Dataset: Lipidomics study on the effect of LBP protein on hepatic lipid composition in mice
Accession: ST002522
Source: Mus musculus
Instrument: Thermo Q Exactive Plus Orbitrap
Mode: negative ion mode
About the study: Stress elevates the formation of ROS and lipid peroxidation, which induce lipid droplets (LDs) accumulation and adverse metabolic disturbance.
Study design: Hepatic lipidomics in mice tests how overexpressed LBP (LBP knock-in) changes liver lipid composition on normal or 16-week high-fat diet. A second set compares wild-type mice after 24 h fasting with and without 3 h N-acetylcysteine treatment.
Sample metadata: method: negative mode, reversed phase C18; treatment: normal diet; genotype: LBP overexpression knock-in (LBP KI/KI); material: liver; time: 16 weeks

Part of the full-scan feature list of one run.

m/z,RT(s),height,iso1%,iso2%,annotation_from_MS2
520.2623,131,1.6e6,22,-,
634.3300,131,5.3e5,32,-,
588.2500,132,5.0e5,29,-,
668.3075,134,3.6e5,37,-,
599.3168,135,1.8e7,31,7,LPI 18:0; C27H53O12P [M-H]-
478.2907,135,4.1e6,27,-,LPE 18:1; C23H46NO7P [M-H]-
226.7992,136,1.1e6,-,-,
265.1460,136,6.9e5,15,-,
224.8016,138,1.5e6,-,-,
667.3040,139,1.3e6,-,-,
735.2913,139,4.3e5,36,-,
546.2781,140,5.0e5,30,-,C24H46NNaO9P-
524.2960,142,8.4e5,31,-,LPS 18:0; C24H48NO9P [M-H]-
554.3428,145,4.3e5,34,-,
694.4265,158,4.6e5,43,10,C34H65NO11P-
579.2998,169,6.2e5,28,-,
514.3829,169,3.8e5,33,-,
487.3643,169,3.5e5,35,31,
497.3930,170,7.4e5,30,5,
704.3330,173,7.2e5,33,-,
568.3585,175,1.2e7,30,6,
636.3460,176,1.6e6,34,8,
256.9532,177,8.0e5,-,-,
327.2308,180,3.7e5,20,-,
480.3064,185,1.0e7,26,5,
548.2936,185,1.5e6,31,7,
616.2813,187,6.2e5,30,-,
304.9121,196,5.3e5,-,-,
465.3012,251,3.7e6,33,3,
533.2884,251,6.2e5,37,-,
440.8860,276,3.5e5,11,-,
242.9417,278,7.0e5,-,-,
310.9289,278,5.2e5,-,-,
736.5152,316,4.6e5,49,14,
316.7368,354,1.8e6,-,-,
318.7350,354,8.0e5,-,-,
865.4976,355,7.0e5,55,17,
394.8881,358,7.8e5,11,-,
326.9011,358,4.3e5,-,-,
605.4030,366,1.0e6,40,8,
378.9159,375,7.2e5,-,-,
446.9029,377,4.9e5,11,-,
514.8898,377,4.5e5,-,-,
817.4986,381,4.6e5,56,19,PG 40:8; C46H75O10P [M-H]-
604.4586,390,6.7e5,40,9,
764.5464,391,7.9e5,48,17,
855.4985,409,6.9e5,43,13,PI 36:5; C45H77O13P [M-H]-
316.9456,419,6.8e5,8,-,
831.4984,420,5.6e5,52,12,
855.4982,425,1.4e6,43,-,
881.5138,425,5.2e5,50,15,PI 38:6; C47H79O13P [M-H]-
819.5142,434,8.2e5,53,17,C46H77O10P [M-H]-
384.9328,438,4.8e5,-,-,
452.9199,438,4.5e5,10,-,
248.9587,440,6.4e5,7,-,
1370.7714,440,4.6e5,80,38,
848.5402,443,6.8e5,47,27,PC 38:7; C46H78NO8P [M+HCOO]-
831.4985,447,7.6e5,47,14,PI 34:3; C43H77O13P [M-H]-
822.5251,450,5.5e5,53,-,PC 36:6; C44H76NO8P [M+HCOO]-
798.5248,451,4.1e5,41,-,
881.5136,454,7.7e6,54,17,
949.5013,454,1.1e6,60,19,
588.4636,454,8.9e5,35,-,
824.5400,454,6.4e5,45,14,PC 36:5; C44H78NO8P [M+HCOO]-
1017.4887,454,4.6e5,58,22,
898.5556,457,1.1e6,54,19,PC 42:10; C50H80NO8P [M+HCOO]-
848.5400,458,3.2e6,54,16,PC 38:7; C46H78NO8P [M+HCOO]-
916.5273,458,7.8e5,46,14,C48H80NNaO12P-
771.5139,461,6.5e5,46,-,
907.5306,461,4.2e5,54,21,PI 40:7; C49H81O13P [M-H]-
806.4934,464,6.7e6,63,-,PS 38:6; C44H74NO10P [M-H]-
828.4752,464,1.5e6,50,13,
896.4621,464,9.7e5,49,20,
964.4497,464,4.2e5,46,15,
824.5401,465,4.6e5,-,-,PC 36:5; C44H78NO8P [M+HCOO]-
875.4850,468,3.8e5,40,-,
798.5250,469,7.4e5,43,-,PC 34:4; C42H76NO8P [M+HCOO]-
832.5089,469,5.7e5,-,-,
265.1460,472,9.3e5,-,-,
1061.4753,472,8.9e5,59,16,
857.5132,473,7.8e7,50,15,
925.5008,473,7.1e6,49,16,
874.5552,473,2.8e6,65,21,
993.4879,473,2.3e6,50,19,
214.3783,473,9.2e5,-,-,
987.4715,473,6.5e5,50,-,
1055.4589,473,6.0e5,30,-,
957.4380,473,4.8e5,45,30,
915.4720,473,4.8e5,37,47,
955.4821,473,4.6e5,-,-,
214.3849,473,4.3e5,-,-,
214.6291,473,4.3e5,-,-,
1129.4625,473,3.7e5,55,-,
301.5408,475,4.9e5,-,-,
942.5429,475,4.5e5,58,-,
810.5045,476,4.5e5,50,-,C47H74NO8P [M-H]-
760.4878,478,5.0e6,49,11,PE 38:7; C43H72NO8P [M-H]-
824.5402,478,4.4e6,46,14,PC 36:5; C44H78NO8P [M+HCOO]-
828.4751,478,9.3e5,47,-,
892.5268,478,8.1e5,55,-,
896.4611,478,4.3e5,-,-,
960.5145,478,4.1e5,-,-,
883.5289,479,2.0e7,54,16,
951.5167,479,2.1e6,55,19,C48H81NaO15P-
1019.5040,479,8.7e5,43,-,
1087.4903,479,4.2e5,51,-,
848.5399,480,6.4e5,60,-,PC 38:7; C46H78NO8P [M+HCOO]-
842.5107,480,4.1e5,-,-,C42H78NNaO12P-
774.5247,482,2.1e6,45,12,PC 32:2; C40H76NO8P [M+HCOO]-
833.5137,483,3.0e7,49,14,
782.4932,483,4.7e6,48,15,PS 36:4; C42H74NO10P [M-H]-
901.5009,483,3.3e6,47,15,C44H79NaO15P-
969.4881,483,1.3e6,51,14,
1037.4756,483,5.5e5,49,-,
872.4616,483,4.2e5,56,22,
208.3783,483,3.7e5,-,-,
804.4752,484,6.6e5,58,-,C42H72NNaO10P-
933.4390,484,3.8e5,52,-,
719.4826,486,7.0e5,48,-,PG 32:1; C38H73O10P [M-H]-
837.5435,486,3.9e5,-,-,
808.5084,487,6.7e5,53,-,PS 38:5; C44H76NO10P [M-H]-
859.5291,489,5.3e6,50,16,
927.5174,489,6.7e5,-,-,C46H81NaO15P-
769.4979,489,3.6e5,53,-,PG 36:4; C42H75O10P [M-H]-
800.5402,490,9.6e6,48,14,PC 34:3; C42H78NO8P [M+HCOO]-
868.5269,490,1.9e6,50,12,C44H80NNaO12P-
936.5143,490,8.2e5,53,16,
1004.5017,490,3.7e5,49,24,
786.5034,491,1.6e6,54,14,
733.5459,491,3.7e5,32,-,SM 33:1;O2; C38H77N2O6P [M+HCOO]-
850.5553,493,8.1e6,51,15,PC 38:6; C46H80NO8P [M+HCOO]-
918.5426,493,1.4e6,52,16,C48H82NNaO12P-
986.5300,493,5.2e5,62,23,
224.8015,493,3.8e5,-,-,
824.5401,494,1.2e7,51,14,PC 36:5; C44H78NO8P [M+HCOO]-
892.5270,494,2.2e6,53,-,C46H80NNaO12P-
960.5144,494,8.2e5,52,19,
1028.5013,495,3.5e5,70,-,
736.4879,497,5.3e6,44,12,
883.5293,497,3.9e6,50,-,
804.4751,497,1.0e6,50,-,
872.4618,497,6.4e5,37,13,
951.5174,497,4.7e5,54,-,
760.4876,498,8.2e5,43,-,C43H72NO8P [M-H]-
859.5291,501,1.1e7,50,16,
745.4985,501,4.7e6,44,11,
927.5169,501,1.3e6,58,17,
813.4856,501,6.2e5,53,-,
995.5040,501,5.3e5,47,-,
694.4261,501,3.7e5,-,-,C34H65NO11P-
826.5558,504,9.5e6,49,14,
894.5426,504,1.8e6,56,15,
962.5301,504,8.2e5,50,19,
1030.5171,504,3.5e5,48,-,
748.4873,505,7.1e5,40,-,
812.5415,507,6.9e5,50,-,
871.5293,508,4.3e6,53,18,
885.5454,508,1.8e6,56,14,PI 38:4; C47H83O13P [M-H]-
808.5092,508,6.4e5,45,-,PS 38:5; C44H76NO10P [M-H]-
939.5172,508,6.1e5,48,13,
712.4882,509,2.7e6,43,11,
780.4755,509,6.1e5,45,-,
876.5709,509,4.6e5,60,-,PC 40:7; C48H82NO8P [M+HCOO]-
762.5035,511,2.4e6,51,12,
830.4911,511,6.1e5,43,-,
384.9327,511,3.7e5,-,-,
773.5294,512,5.3e5,35,-,PG 36:2; C42H79O10P [M-H]-
736.4882,514,3.4e6,44,13,
804.4754,514,6.6e5,57,-,
800.5404,516,1.1e7,48,13,PC 34:3; C42H78NO8P [M+HCOO]-
868.5271,516,2.4e6,49,14,
936.5151,516,1.1e6,48,15,
815.5265,516,4.3e5,58,37,
1004.5024,516,4.3e5,67,-,
788.5407,518,1.8e6,50,-,PC 33:2; C41H78NO8P [M+HCOO]-
847.5296,518,7.1e5,47,18,PI 35:2; C44H81O13P [M-H]-
1054.5166,519,6.3e5,58,-,
1048.5014,521,3.7e5,59,-,
850.5550,522,9.9e7,53,16,PC 38:6; C46H80NO8P [M+HCOO]-
918.5425,522,7.8e6,53,19,C48H82NNaO12P-
1656.1107,522,1.6e6,121,61,
212.6388,522,1.1e6,17,-,
840.5268,522,1.1e6,43,38,
212.8895,522,6.1e5,-,-,
1724.0985,522,5.9e5,73,45,
212.6452,522,5.2e5,20,-,
996.4849,522,4.7e5,61,-,
790.5396,522,4.2e5,60,-,C45H77NO8P-
909.5451,523,8.2e6,58,16,
859.5289,523,1.6e6,54,-,PI 36:3; C45H81O13P [M-H]-
738.5033,523,1.5e6,50,11,
980.5119,523,6.7e5,51,20,
986.5302,525,2.0e6,53,18,
908.5135,525,5.0e5,-,-,
814.5564,525,4.9e5,-,-,PC 35:3; C43H80NO8P [M+HCOO]-
977.5336,525,4.9e5,55,-,
301.5404,525,3.8e5,-,-,
876.5707,528,1.0e7,57,17,PC 40:7; C48H82NO8P [M+HCOO]-
944.5583,529,1.8e6,60,17,
1012.5457,529,7.6e5,59,19,
